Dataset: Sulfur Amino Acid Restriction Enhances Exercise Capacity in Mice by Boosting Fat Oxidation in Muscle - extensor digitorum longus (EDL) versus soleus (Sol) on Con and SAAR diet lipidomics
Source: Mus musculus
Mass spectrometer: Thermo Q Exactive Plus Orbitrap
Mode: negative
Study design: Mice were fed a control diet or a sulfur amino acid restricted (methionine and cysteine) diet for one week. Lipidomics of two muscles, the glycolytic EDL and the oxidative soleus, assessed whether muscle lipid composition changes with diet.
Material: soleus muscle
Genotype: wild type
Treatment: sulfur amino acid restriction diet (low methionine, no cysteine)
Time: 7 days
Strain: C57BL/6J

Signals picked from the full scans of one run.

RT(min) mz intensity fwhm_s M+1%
13.91 922.578 8.3e5 11 59
13.93 854.571 2.4e6 10 48
13.93 680.318 2.2e6 8 31
13.96 747.610 6.1e6 24 27
13.96 715.614 4.4e6 67 46
13.96 727.642 1.2e6 13 37
13.96 751.694 8.9e5 11 56
13.96 691.556 7.8e5 17 45
13.96 754.668 6.9e5 11 55
13.98 762.600 2.5e7 31 49
13.98 859.587 3.4e6 38 65
13.98 718.574 1.4e6 15 -
13.98 839.619 1.2e6 36 -
13.98 812.522 6.5e5 10 53
13.98 972.594 6.4e5 10 53
14.00 890.591 9.4e6 11 55
14.03 842.591 8.5e6 15 71
14.03 749.616 7.7e5 15 43
14.05 762.508 4.5e7 11 48
14.05 867.594 6.5e6 11 30
14.05 771.662 4.8e6 11 49
14.05 774.636 2.9e6 11 46
14.05 948.590 7.7e5 26 64
14.05 871.621 7.0e5 13 62
14.07 789.612 5.1e6 10 46
14.07 844.511 2.4e6 11 52
14.07 515.410 7.2e5 10 42
14.10 700.325 7.5e7 10 33
14.10 714.508 3.5e6 11 41
14.10 738.508 3.1e6 10 43
14.10 312.291 1.4e6 10 18
14.10 703.299 1.0e6 10 44
14.12 452.094 3.8e6 10 25
14.12 686.310 1.3e6 11 29
14.12 640.303 9.3e5 10 25
14.12 516.288 8.3e5 8 25
14.12 676.280 7.4e5 10 30
14.14 770.511 1.2e6 11 60
14.17 682.334 2.1e6 10 31
14.19 792.576 1.9e7 11 48
14.19 874.579 1.4e6 10 52
14.19 768.531 8.5e5 11 53
14.21 409.405 2.8e6 13 27
14.21 523.310 7.8e5 10 41
14.21 621.583 7.1e5 11 41
14.24 788.524 3.0e7 10 51
14.24 870.527 1.8e6 11 54
14.26 848.581 4.8e6 10 52
14.26 878.592 1.7e6 10 60
14.28 339.327 2.3e7 10 25
14.28 740.524 3.5e6 10 46
14.28 765.527 2.1e6 11 26
14.28 533.421 6.6e5 10 34
14.33 838.540 1.8e6 10 49
14.33 824.581 7.2e5 10 42
14.35 591.572 2.3e6 10 44
14.35 850.595 1.6e6 20 47
14.35 590.286 6.7e5 10 35
14.37 818.592 3.8e7 11 49
14.40 900.595 3.0e6 13 54
14.40 794.547 1.9e6 13 52
14.40 821.565 7.5e5 17 52
14.44 517.426 7.4e6 8 36
14.47 423.421 1.6e6 18 35
14.51 776.523 3.1e6 10 48
14.51 814.539 6.6e5 11 51
14.54 746.513 4.5e7 8 48
14.54 828.516 3.2e6 8 50
14.56 718.315 1.3e8 10 32
14.56 694.271 3.2e7 8 29
14.56 311.169 4.4e6 10 17
14.56 421.227 4.3e6 11 22
14.56 325.184 4.0e6 8 19
14.56 721.289 3.6e6 8 30
14.56 312.291 3.0e6 10 22
14.56 339.200 2.9e6 8 23
14.56 265.148 2.5e6 8 12
14.56 297.153 2.2e6 8 19
14.56 914.533 1.2e6 10 44
14.56 717.702 8.2e5 10 31
14.56 942.565 8.2e5 10 57
14.56 704.299 7.1e5 10 29
14.58 722.513 9.1e6 8 47
14.58 698.514 1.6e6 8 46
14.58 804.516 7.3e5 8 51
14.58 718.928 7.3e5 13 -
14.58 577.448 7.2e5 10 47
14.61 716.525 2.9e6 10 43
14.63 572.481 8.8e5 8 40
14.65 596.526 2.1e6 10 42
14.68 892.607 6.0e7 11 55
14.68 772.529 7.3e6 11 51
14.68 974.610 3.6e6 13 58
14.68 868.563 2.4e6 14 56
14.68 814.333 1.8e6 29 35
14.68 895.580 8.3e5 14 71
14.68 878.592 6.5e5 11 59
14.72 844.608 1.6e7 13 51
14.75 868.607 1.1e7 10 55
14.75 749.532 2.3e6 11 33
14.75 926.609 1.0e6 18 54
14.77 950.610 8.5e5 10 56
14.77 820.563 7.3e5 18 -
14.79 353.343 3.9e6 8 27
14.84 720.355 6.2e5 11 35
14.89 872.542 5.5e6 15 54
14.89 859.588 3.8e6 21 63
14.89 839.619 1.2e6 29 60
14.89 622.542 7.5e5 10 34
14.89 745.609 6.4e5 14 -
14.91 790.539 1.4e8 13 51
14.91 759.626 3.2e7 13 51
14.91 739.657 6.9e6 14 48
14.91 723.662 3.1e6 22 49
14.91 843.592 1.4e6 26 -
14.91 853.535 8.0e5 14 54
14.93 637.360 7.4e6 8 51
14.95 766.540 1.6e7 11 49
14.95 742.540 6.9e6 11 46
14.95 817.642 7.1e5 11 52
15.00 848.542 9.5e5 13 51
15.00 543.442 8.6e5 10 36
15.02 816.554 1.2e6 10 51
15.02 710.315 8.5e5 11 35
15.05 595.542 1.5e7 11 40
15.05 870.623 2.2e6 11 57
15.07 598.517 2.7e6 10 37
15.07 820.608 2.3e6 11 50
15.07 571.498 1.3e6 11 42
15.09 832.324 9.1e6 11 33
15.09 906.623 8.0e5 11 53
15.09 794.561 6.4e5 11 17
15.12 700.530 2.7e6 10 41
15.12 623.490 9.2e5 11 39
15.12 808.280 8.3e5 11 36
15.16 563.342 2.2e7 10 48
15.16 599.318 1.3e6 10 46
15.16 626.338 8.7e5 10 46
15.19 451.452 1.6e6 14 31
15.21 633.620 1.4e6 10 47
15.21 928.626 1.0e6 11 55
15.21 822.579 8.9e5 11 47
15.21 561.453 6.4e5 10 34
15.23 846.624 8.7e6 11 52
15.28 367.358 1.0e7 8 26
15.28 804.555 2.9e6 11 48
15.28 869.676 1.6e6 10 60
15.28 726.545 1.2e6 17 49
15.33 774.545 1.5e7 10 51
15.33 792.555 7.8e6 10 49
15.33 649.505 3.0e6 11 42
15.33 856.548 1.5e6 11 50
15.33 874.558 7.1e5 11 57
15.35 545.458 9.5e6 10 38
15.35 896.638 8.5e5 11 57
15.35 621.474 6.9e5 18 39
15.38 746.347 1.1e6 8 35
15.40 750.544 3.4e6 10 48
15.42 744.557 2.2e6 10 43
15.42 465.468 1.2e6 17 34
15.45 872.639 6.2e5 14 50
15.47 605.479 1.1e6 8 43
15.49 624.558 1.2e7 10 42
15.49 627.533 2.0e6 10 43
15.49 600.513 1.9e6 10 41
15.49 564.537 9.7e5 10 43
15.52 749.559 8.5e5 35 -
15.52 932.318 7.7e5 10 33
15.54 699.605 3.7e6 10 47
15.54 776.557 2.4e6 24 51
15.54 794.571 1.5e6 13 44
15.59 675.522 4.2e6 8 46
15.66 651.477 2.1e6 7 45
15.66 257.819 1.5e6 17 -
15.66 255.822 1.4e6 15 -
15.66 702.581 9.6e5 11 48
15.66 219.846 7.6e5 15 -
15.66 675.561 6.4e5 10 43
15.68 735.582 2.7e7 14 49
15.68 762.601 2.5e7 15 50
15.68 746.606 8.5e6 13 50
15.68 719.588 8.1e6 13 49
15.68 715.615 4.8e6 15 45
15.68 311.169 3.5e6 10 18
15.68 421.227 3.1e6 11 21
15.68 601.461 2.3e6 7 39
15.68 297.153 1.8e6 10 16
15.68 265.148 1.7e6 11 13
15.68 818.571 1.3e6 8 57
15.68 699.617 1.2e6 7 -
15.68 411.158 9.9e5 10 28
15.68 691.556 9.9e5 13 47
15.68 337.237 7.9e5 10 17
15.68 341.109 7.2e5 11 -
15.68 365.268 6.7e5 10 17
15.68 645.469 6.4e5 10 43
15.70 293.176 1.3e6 15 18
15.70 625.506 1.2e6 13 40
15.70 377.086 7.9e5 11 17
15.73 845.676 4.6e6 10 52
